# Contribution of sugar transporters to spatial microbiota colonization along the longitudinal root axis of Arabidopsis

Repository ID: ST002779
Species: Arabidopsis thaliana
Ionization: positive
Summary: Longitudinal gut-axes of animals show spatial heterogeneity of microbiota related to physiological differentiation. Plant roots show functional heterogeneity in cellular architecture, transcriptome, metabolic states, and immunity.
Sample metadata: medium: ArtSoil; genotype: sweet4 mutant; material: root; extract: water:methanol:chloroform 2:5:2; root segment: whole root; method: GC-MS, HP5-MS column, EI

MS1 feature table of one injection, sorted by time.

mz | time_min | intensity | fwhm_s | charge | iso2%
273.1 | 14.60 | 3.0e3 | 2 | - | -
286.1 | 14.60 | 2.6e3 | 2 | - | -
98.0 | 14.60 | 2.6e3 | 2 | - | -
270.0 | 14.60 | 2.5e3 | 3 | - | -
272.0 | 14.60 | 2.3e3 | 2 | - | -
288.1 | 14.60 | 1.2e4 | 1 | - | -
302.1 | 14.60 | 9.8e3 | 2 | - | -
315.1 | 14.60 | 9.3e3 | 2 | - | -
314.1 | 14.60 | 6.7e3 | 2 | - | -
285.1 | 14.60 | 5.2e3 | 2 | - | -
198.0 | 14.60 | 5.0e3 | 2 | - | -
199.0 | 14.60 | 5.0e3 | 2 | - | -
114.0 | 14.60 | 4.6e3 | 3 | - | -
228.0 | 14.60 | 4.3e3 | 2 | - | -
213.0 | 14.60 | 4.1e3 | 2 | - | -
145.0 | 14.60 | 3.7e3 | 2 | - | -
156.1 | 14.60 | 3.6e3 | 2 | - | -
445.2 | 14.60 | 3.3e3 | 2 | - | -
340.0 | 14.60 | 2.3e3 | 1 | - | -
277.1 | 14.61 | 1.1e4 | 3 | 1 | 17
364.2 | 14.61 | 7.1e3 | 2 | - | -
403.2 | 14.64 | 1.1e4 | 2 | 1 | 22
503.2 | 14.64 | 9.4e3 | 2 | 1 | 29
160.0 | 14.65 | 4.8e3 | 2 | - | -
361.1 | 14.68 | 5.2e3 | 2 | 1 | -
236.1 | 14.68 | 2.7e3 | 2 | - | -
435.2 | 14.68 | 6.4e3 | 2 | - | -
345.1 | 14.68 | 6.3e3 | 3 | 1 | -
317.1 | 14.68 | 6.3e3 | 3 | - | -
393.2 | 14.68 | 4.6e3 | 2 | 1 | 23
436.2 | 14.68 | 3.4e3 | 2 | - | -
437.1 | 14.68 | 2.1e3 | 2 | 1 | 17
271.1 | 14.69 | 4.7e3 | 3 | - | -
379.1 | 14.69 | 2.1e3 | 3 | - | -
81.0 | 14.70 | 2.7e3 | 3 | - | -
169.0 | 14.70 | 8.3e3 | 3 | - | -
397.1 | 14.70 | 2.9e3 | 2 | 1 | 22
146.1 | 14.70 | 1.1e4 | 2 | - | -
377.2 | 14.70 | 9.1e3 | 2 | 1 | -
178.1 | 14.70 | 5.8e3 | 2 | - | -
